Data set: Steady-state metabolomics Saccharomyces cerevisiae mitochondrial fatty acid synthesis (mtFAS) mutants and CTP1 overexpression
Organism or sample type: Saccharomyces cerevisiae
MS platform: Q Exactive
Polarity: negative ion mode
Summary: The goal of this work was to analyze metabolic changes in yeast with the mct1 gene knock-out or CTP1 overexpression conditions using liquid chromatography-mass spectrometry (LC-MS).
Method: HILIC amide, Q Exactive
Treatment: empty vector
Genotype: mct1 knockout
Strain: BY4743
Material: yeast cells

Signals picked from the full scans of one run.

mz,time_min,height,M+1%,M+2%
660.162,8.25,2.6e6,55,-
126.093,8.25,1.8e6,-,-
118.927,8.25,1.4e6,-,-
222.077,8.25,7.0e6,-,-
101.027,8.25,6.2e6,-,-
274.104,8.25,5.3e6,-,-
115.077,8.25,3.9e6,-,-
659.163,8.25,1.8e6,-,-
314.172,8.25,1.6e6,-,-
202.088,8.25,1.5e6,-,-
266.103,8.25,1.4e6,-,-
128.072,8.25,1.4e6,-,-
190.054,8.26,1.1e7,-,-
250.075,8.26,8.1e6,-,-
292.086,8.26,6.4e6,-,-
263.079,8.26,3.1e6,-,-
196.062,8.26,2.9e6,-,-
96.082,8.26,2.5e6,-,-
159.086,8.26,2.1e6,-,-
181.071,8.26,9.2e6,-,-
150.040,8.26,9.0e6,-,-
132.092,8.26,4.5e6,-,-
100.041,8.26,2.0e6,-,-
160.077,8.26,1.4e6,-,-
138.093,8.26,1.8e6,-,-
218.067,8.26,1.6e6,-,-
311.100,8.27,9.3e6,-,-
221.068,8.27,8.8e6,11,-
114.934,8.27,2.4e6,-,-
472.203,8.27,2.2e6,-,-
312.092,8.27,4.3e6,18,-
106.041,8.27,3.5e6,-,-
242.015,8.27,2.3e6,-,-
156.103,8.27,1.9e6,-,-
121.030,8.27,1.6e6,-,-
202.099,8.27,1.6e6,-,-
222.061,8.28,6.9e6,13,-
244.065,8.28,6.8e6,14,-
192.034,8.28,2.2e6,-,-
607.256,8.28,1.8e6,-,-
264.055,8.28,4.3e6,-,-
219.077,8.28,1.9e6,-,-
274.075,8.28,1.4e6,-,-
83.014,8.29,5.1e6,-,-
260.077,8.29,4.7e6,19,18
144.030,8.29,4.2e6,-,-
312.101,8.29,1.9e6,-,-
444.118,8.29,1.6e6,-,-
218.033,8.29,1.9e6,-,-
264.071,8.29,1.5e6,-,-
341.183,8.29,1.4e6,-,-
411.225,8.29,1.4e6,-,-
235.072,8.29,3.5e6,-,-
274.141,8.29,3.5e6,-,-
354.086,8.29,2.9e6,-,-
127.052,8.29,2.8e6,-,-
83.014,8.30,5.1e6,-,-
143.046,8.30,3.9e6,-,-
442.102,8.30,2.4e6,-,-
129.104,8.30,2.7e6,-,-
488.177,8.30,1.7e6,-,-
269.114,8.31,2.2e6,-,-
382.134,8.31,1.6e6,-,-
406.183,8.31,3.5e6,-,-
130.082,8.32,4.9e6,-,-
320.099,8.32,3.2e6,-,-
147.045,8.32,2.9e6,-,-
371.266,8.32,2.3e6,-,-
279.098,8.32,2.0e6,-,-
525.114,8.32,1.5e6,-,-
393.188,8.33,6.7e6,27,-
265.094,8.33,4.3e6,-,-
381.130,8.33,8.5e6,-,-
353.156,8.33,2.4e6,-,-
354.106,8.33,1.9e6,-,-
391.065,8.33,1.9e6,-,-
354.178,8.33,1.8e6,-,-
283.105,8.33,7.2e6,-,-
301.104,8.33,5.7e6,-,-
232.083,8.33,2.3e6,-,-
436.182,8.33,1.8e6,-,-
291.102,8.34,5.8e6,-,-
130.083,8.34,4.6e6,-,-
216.036,8.34,4.5e6,18,-
257.114,8.34,3.8e6,-,-
337.088,8.34,2.4e6,-,-
137.084,8.34,1.5e6,-,-
181.072,8.34,8.9e6,-,-
331.162,8.34,1.6e6,-,-
216.088,8.35,2.8e6,-,-
424.104,8.35,1.3e6,-,-
308.099,8.35,2.2e6,-,-
165.067,8.35,1.5e6,-,-
130.083,8.36,4.5e6,-,-
294.065,8.36,3.6e6,-,-
135.045,8.36,2.6e6,-,-
327.128,8.36,2.0e6,-,-
230.115,8.36,8.5e6,-,-
131.095,8.36,3.2e6,-,-
119.039,8.36,2.9e6,-,-
